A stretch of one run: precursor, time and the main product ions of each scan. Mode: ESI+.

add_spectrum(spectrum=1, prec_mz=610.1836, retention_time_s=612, peaks=[(147.0637, 15.9), (149.0455, 25.2), (167.0501, 10.7), (221.0820, 28.3), (239.0948, 26.4), (240.0893, 12.2), (267.0013, 42.4), (281.0482, 18.3), (285.0081, 28.4), (299.0573, 18.3), (326.9653, 17.1), (355.0663, 100.0), (356.0678, 19.5), (357.0627, 19.9), (400.9793, 19.8), (401.9805, 10.0), (415.0309, 10.2), (418.9975, 16.4)])

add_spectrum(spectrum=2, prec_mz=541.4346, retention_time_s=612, peaks=[(133.9795, 11.2), (199.9932, 10.5), (261.1137, 11.9), (284.2401, 9.0), (287.1330, 9.3), (332.9756, 7.8), (342.3106, 10.8), (368.3393, 8.2), (400.8442, 11.2), (401.2676, 12.7), (401.3019, 11.9), (402.2899, 12.0), (406.3344, 8.1), (495.2431, 4.9), (539.2044, 8.2), (539.3749, 5.5), (539.4305, 10.5), (541.4376, 100.0)])

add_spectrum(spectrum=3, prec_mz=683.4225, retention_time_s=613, peaks=[(115.1066, 14.9), (327.0847, 22.1), (353.0933, 45.8), (354.0912, 26.1), (372.9997, 17.7), (431.1428, 20.2), (432.1461, 19.7), (453.2117, 16.0), (479.2379, 21.8), (480.2328, 20.3), (515.0406, 14.9), (557.2417, 27.4), (557.2701, 29.3), (579.3514, 25.6), (592.2935, 14.7), (605.3670, 32.6), (681.2734, 30.9), (683.4280, 100.0)])

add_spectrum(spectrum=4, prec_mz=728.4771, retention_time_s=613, peaks=[(205.1142, 17.8), (313.1420, 18.2), (327.0841, 36.5), (353.0969, 55.7), (453.2166, 26.5), (454.2119, 24.5), (455.2349, 18.2), (479.2249, 25.3), (557.2877, 15.0), (579.3536, 38.5), (605.3723, 28.5), (661.0446, 24.4), (683.4249, 100.0), (684.4199, 36.3), (685.4289, 28.1), (705.4974, 24.4), (726.3734, 15.4), (726.5248, 35.1)])

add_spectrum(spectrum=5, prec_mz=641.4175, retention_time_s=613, peaks=[(174.9973, 17.9), (217.1060, 11.8), (217.1907, 12.0), (229.0739, 19.3), (260.1492, 17.1), (291.1198, 10.3), (367.3052, 13.3), (434.2480, 10.4), (441.1185, 15.2), (491.3575, 10.4), (505.2930, 100.0), (506.3131, 10.6), (543.0000, 14.0), (575.4667, 10.8), (576.4529, 15.9), (581.3185, 14.4), (593.2786, 12.5), (641.4175, 72.0)])

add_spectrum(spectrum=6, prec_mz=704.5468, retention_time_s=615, peaks=[(176.1093, 16.1), (190.1234, 35.2), (229.1215, 12.5), (245.1192, 46.6), (286.1414, 84.9), (304.1492, 36.8), (305.1556, 18.4), (322.1665, 100.0), (323.1706, 24.2), (332.1543, 19.8), (350.1603, 98.0), (434.2891, 48.9), (462.2845, 30.3), (463.2855, 22.3), (480.2949, 13.6), (546.4210, 14.9), (592.4107, 13.6), (704.5378, 17.3)])

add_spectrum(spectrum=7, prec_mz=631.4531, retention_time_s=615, peaks=[(153.1254, 10.4), (158.0187, 13.6), (190.0187, 9.5), (190.9972, 9.6), (280.2061, 13.6), (297.0777, 10.4), (317.1896, 9.0), (462.2484, 9.3), (475.9894, 11.2), (499.3921, 14.9), (563.3996, 11.0), (563.4589, 100.0), (564.4689, 74.8), (565.4693, 37.6), (589.4408, 17.8), (592.2315, 10.4), (622.0161, 14.4), (629.4487, 13.0)])

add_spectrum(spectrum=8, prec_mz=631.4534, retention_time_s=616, peaks=[(121.1042, 11.5), (241.1403, 9.9), (299.0717, 15.1), (309.1091, 13.1), (335.1694, 11.5), (343.6890, 13.7), (375.1849, 11.1), (449.2740, 15.2), (543.4751, 10.3), (563.4599, 100.0), (564.4680, 66.6), (564.5209, 14.6), (589.4490, 13.4), (622.0395, 40.7), (623.0565, 12.1), (629.4080, 10.4), (629.4547, 14.2), (629.4945, 10.7)])

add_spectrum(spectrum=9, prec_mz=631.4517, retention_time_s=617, peaks=[(158.9563, 12.0), (173.0747, 10.0), (201.0707, 10.4), (284.9841, 8.9), (285.0720, 7.3), (292.0795, 6.9), (307.1791, 10.6), (371.8245, 9.4), (386.0779, 8.1), (396.0125, 8.8), (449.2635, 8.7), (474.2726, 7.6), (563.4160, 10.5), (563.4643, 100.0), (564.4667, 30.6), (566.4849, 10.7), (622.0433, 16.7), (629.4498, 15.1)])

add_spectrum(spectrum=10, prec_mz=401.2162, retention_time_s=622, peaks=[(115.9624, 9.0), (119.9505, 11.1), (230.0546, 9.0), (246.0907, 26.8), (265.0909, 9.0), (278.0848, 14.5), (325.1595, 8.9), (325.6516, 8.8), (329.9771, 11.4), (344.6657, 15.8), (352.6775, 100.0), (353.1787, 40.7), (353.6816, 56.3), (354.1787, 23.4), (355.1817, 17.5), (368.0237, 11.1), (398.0443, 10.7), (399.3251, 11.9)])

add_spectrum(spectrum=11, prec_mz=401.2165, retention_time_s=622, peaks=[(117.0186, 9.3), (126.9711, 9.0), (128.9555, 9.7), (173.0791, 9.0), (232.0585, 9.4), (246.0892, 12.8), (264.0935, 27.5), (264.1213, 11.0), (271.1056, 14.3), (299.9763, 8.7), (324.6500, 27.0), (327.9819, 8.8), (352.6756, 100.0), (353.1771, 30.7), (353.6776, 78.9), (353.9625, 8.6), (354.1786, 12.1), (354.6675, 9.3)])

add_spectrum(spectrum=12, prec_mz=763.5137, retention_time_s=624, peaks=[(96.0561, 17.9), (101.0726, 100.0), (198.0878, 12.0), (203.0297, 15.4), (344.2988, 11.5), (470.0836, 12.9), (541.4662, 14.2), (551.3306, 16.9), (591.2198, 13.0), (603.5184, 10.2), (608.2346, 12.0), (651.4306, 10.4), (664.4371, 14.1), (667.2748, 13.2), (675.3988, 10.2), (701.8809, 15.2), (760.5430, 12.0), (760.8966, 11.5)])

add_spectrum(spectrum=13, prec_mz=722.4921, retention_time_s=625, peaks=[(439.2035, 2.1), (495.2702, 12.6), (496.2629, 2.6), (551.3342, 8.6), (552.3380, 3.6), (589.4818, 2.5), (590.4946, 2.7), (607.3972, 9.4), (608.3954, 2.9), (663.4444, 2.6), (664.4524, 3.6), (685.4382, 100.0), (686.4380, 11.0), (719.4275, 7.5), (720.4233, 5.2)])

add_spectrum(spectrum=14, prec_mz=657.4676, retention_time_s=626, peaks=[(124.0858, 8.5), (167.0036, 10.6), (198.0840, 8.7), (271.1141, 11.6), (273.1893, 7.7), (299.2544, 8.1), (313.2078, 8.2), (324.0861, 8.0), (326.2847, 7.4), (391.0150, 6.5), (479.2094, 10.5), (482.3048, 5.9), (533.4716, 5.8), (589.4863, 100.0), (589.5640, 8.7), (590.4793, 38.9), (591.4965, 14.5), (593.9965, 6.0)])

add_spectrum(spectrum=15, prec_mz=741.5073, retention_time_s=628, peaks=[(159.9848, 4.5), (192.9948, 4.3), (223.0605, 4.3), (232.0965, 5.1), (234.1132, 4.6), (286.1861, 5.8), (348.9911, 4.6), (559.5106, 10.4), (583.2630, 5.4), (615.4988, 5.9), (630.4653, 5.5), (655.2826, 4.5), (656.1847, 4.4), (671.1323, 5.0), (685.4378, 7.1), (697.4299, 7.7), (737.5152, 4.8), (741.5035, 100.0)])

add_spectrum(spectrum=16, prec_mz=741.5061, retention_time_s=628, peaks=[(237.8943, 3.3), (327.1875, 4.3), (391.2824, 3.6), (525.1417, 3.3), (559.4937, 3.0), (561.0106, 2.8), (603.4544, 2.7), (603.4961, 4.6), (615.3818, 4.2), (619.4108, 2.8), (686.4619, 2.8), (697.4437, 3.9), (698.4578, 3.3), (699.4856, 3.1), (718.9072, 4.5), (737.4914, 2.6), (738.4604, 2.8), (741.5132, 100.0)])

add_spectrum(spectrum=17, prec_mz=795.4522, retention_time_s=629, peaks=[(192.9854, 11.0), (299.2988, 9.6), (309.0264, 11.5), (321.9684, 8.4), (372.2332, 11.8), (382.2767, 12.7), (383.0119, 7.7), (457.2438, 8.6), (478.2185, 12.2), (559.5279, 7.6), (561.2900, 8.2), (588.4146, 9.7), (623.4376, 7.7), (624.2454, 9.8), (654.7457, 9.1), (684.0115, 12.8), (793.5161, 7.9), (795.4548, 100.0)])

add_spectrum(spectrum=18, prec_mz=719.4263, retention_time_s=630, peaks=[(157.9744, 81.2), (229.0190, 69.7), (344.1808, 72.9), (352.9763, 60.6), (373.1898, 64.7), (419.0585, 68.8), (445.0749, 59.0), (450.3292, 59.8), (461.2099, 59.8), (495.2703, 63.9), (551.3281, 76.2), (552.3336, 82.8), (606.3826, 68.0), (607.4115, 70.5), (622.4718, 74.6), (637.0010, 72.9), (664.4471, 62.3), (717.4489, 100.0)])

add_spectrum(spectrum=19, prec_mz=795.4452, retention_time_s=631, peaks=[(189.0928, 9.0), (298.9885, 7.2), (304.0937, 6.6), (322.1244, 9.2), (454.1817, 10.2), (475.9377, 8.7), (541.4091, 8.2), (570.4351, 6.7), (591.3326, 9.1), (609.3140, 6.7), (615.4664, 13.0), (670.3874, 11.0), (670.4311, 6.7), (682.9099, 7.2), (687.4117, 9.0), (733.0203, 6.9), (754.4908, 9.6), (795.4376, 100.0)])

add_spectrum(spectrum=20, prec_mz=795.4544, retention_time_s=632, peaks=[(158.9633, 11.9), (184.8878, 7.5), (208.0173, 5.1), (287.1549, 5.5), (336.9974, 6.9), (446.1909, 6.5), (490.3217, 7.4), (496.2728, 7.0), (502.0401, 6.9), (582.2824, 5.7), (610.0750, 6.5), (733.8693, 5.6), (735.6297, 5.2), (755.3354, 5.8), (792.6032, 5.6), (793.4940, 13.8), (793.6341, 6.5), (795.4572, 100.0)])

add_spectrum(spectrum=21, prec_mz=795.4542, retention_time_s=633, peaks=[(188.0743, 8.3), (217.1587, 8.8), (276.0593, 8.3), (277.1346, 9.3), (287.1468, 7.3), (295.0770, 9.9), (325.2291, 8.3), (335.0592, 8.8), (380.1954, 9.9), (506.0160, 8.9), (536.3484, 8.8), (550.1805, 9.6), (589.4572, 12.3), (597.2072, 9.9), (706.8861, 7.7), (729.6466, 7.4), (749.3312, 8.7), (795.4551, 100.0)])

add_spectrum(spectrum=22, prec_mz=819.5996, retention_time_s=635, peaks=[(207.0706, 9.6), (250.1241, 7.6), (278.1279, 9.8), (300.0652, 8.8), (352.9779, 9.1), (364.9888, 11.5), (371.2401, 11.0), (406.8853, 9.8), (565.3463, 8.8), (591.4954, 7.9), (708.4523, 11.0), (711.0271, 14.0), (773.4705, 11.1), (816.4788, 12.2), (817.6027, 17.4), (817.6563, 9.4), (817.8461, 8.6), (819.5940, 100.0)])

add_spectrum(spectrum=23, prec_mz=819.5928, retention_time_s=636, peaks=[(164.1196, 9.9), (235.0190, 16.3), (398.9989, 8.8), (407.3095, 9.5), (426.9604, 9.6), (485.2516, 7.7), (511.1543, 8.9), (579.0888, 9.3), (617.4002, 7.7), (655.2441, 8.2), (669.3973, 8.6), (685.4279, 10.1), (709.5145, 10.4), (749.2451, 7.4), (802.5953, 10.5), (817.5865, 25.3), (818.0041, 11.7), (819.6013, 100.0)])

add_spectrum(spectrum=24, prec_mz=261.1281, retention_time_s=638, peaks=[(142.9750, 10.2), (176.1422, 6.3), (191.0342, 9.6), (202.8774, 8.9), (261.1304, 100.0)])

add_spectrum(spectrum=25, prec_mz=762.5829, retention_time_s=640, peaks=[(101.0619, 18.3), (234.1491, 14.6), (287.1720, 11.6), (288.1267, 18.2), (294.1353, 11.5), (336.2096, 10.0), (337.2513, 9.6), (494.3476, 13.8), (531.4651, 14.3), (577.3881, 10.3), (599.5031, 13.3), (606.4619, 24.4), (606.6036, 13.7), (628.9818, 10.3), (650.4690, 19.1), (651.4659, 12.9), (651.9565, 10.0), (762.5899, 100.0)])

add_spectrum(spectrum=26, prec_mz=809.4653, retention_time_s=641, peaks=[(203.1267, 15.3), (205.0170, 9.9), (243.2083, 12.2), (255.0172, 10.5), (375.1429, 10.5), (432.9969, 9.9), (465.0270, 10.2), (530.7330, 11.0), (578.9852, 10.8), (615.2253, 12.4), (625.4882, 14.8), (674.9832, 12.7), (675.2587, 9.4), (723.9706, 15.6), (740.0610, 10.0), (765.4831, 10.0), (807.5538, 11.0), (809.4650, 100.0)])

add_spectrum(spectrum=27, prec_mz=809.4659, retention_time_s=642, peaks=[(132.0521, 11.7), (222.9803, 8.1), (226.9525, 8.1), (300.0713, 9.3), (416.7733, 7.6), (442.9124, 6.9), (509.0380, 7.5), (595.2186, 8.5), (604.5663, 11.9), (657.5316, 7.6), (673.5290, 10.6), (675.0661, 9.6), (701.0451, 8.5), (705.4656, 11.1), (727.9940, 10.9), (743.0306, 6.4), (751.2698, 6.9), (809.4771, 100.0)])

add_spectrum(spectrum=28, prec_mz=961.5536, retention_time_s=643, peaks=[(229.1059, 15.2), (261.1274, 12.0), (442.8984, 16.6), (443.2630, 13.2), (539.2369, 47.6), (540.2347, 22.7), (616.2701, 17.0), (702.2410, 13.3), (723.0428, 9.7), (735.4938, 10.7), (781.1701, 11.4), (792.4760, 9.4), (823.2781, 12.4), (893.5596, 100.0), (894.5568, 26.9), (895.0888, 9.2), (912.1519, 11.0), (937.1591, 11.4)])

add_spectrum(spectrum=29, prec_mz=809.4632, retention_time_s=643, peaks=[(150.0950, 15.6), (218.0286, 12.0), (231.1349, 13.0), (271.1012, 12.0), (313.0843, 8.8), (336.0972, 10.1), (337.3023, 19.1), (355.2266, 8.2), (391.2202, 8.4), (471.2147, 13.1), (670.4804, 8.4), (671.0453, 8.4), (683.9473, 10.9), (696.8942, 8.4), (747.9799, 9.8), (771.8478, 7.7), (807.0951, 10.9), (809.4666, 100.0)])

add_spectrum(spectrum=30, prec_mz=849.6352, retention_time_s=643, peaks=[(182.0433, 16.4), (215.1566, 18.4), (226.9439, 9.4), (227.0498, 13.6), (239.0767, 10.5), (242.1604, 12.0), (295.0900, 10.9), (355.1403, 10.9), (436.1016, 9.6), (451.1285, 10.3), (475.2730, 18.6), (531.2019, 14.9), (573.0391, 9.9), (586.4297, 10.9), (616.9642, 9.2), (787.4919, 18.4), (843.7404, 13.3), (849.6413, 100.0)])

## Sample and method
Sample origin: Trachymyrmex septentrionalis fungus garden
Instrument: maXis
Material: fungus garden
Extract: DCM:MeOH 2:1
Method: C18 UHPLC, maXis Q-TOF ESI
Study: 20180213 NSF FGA metadata MassIVE
Tags: Fungus-growing Ants, Trachymyrmex septentrionalis
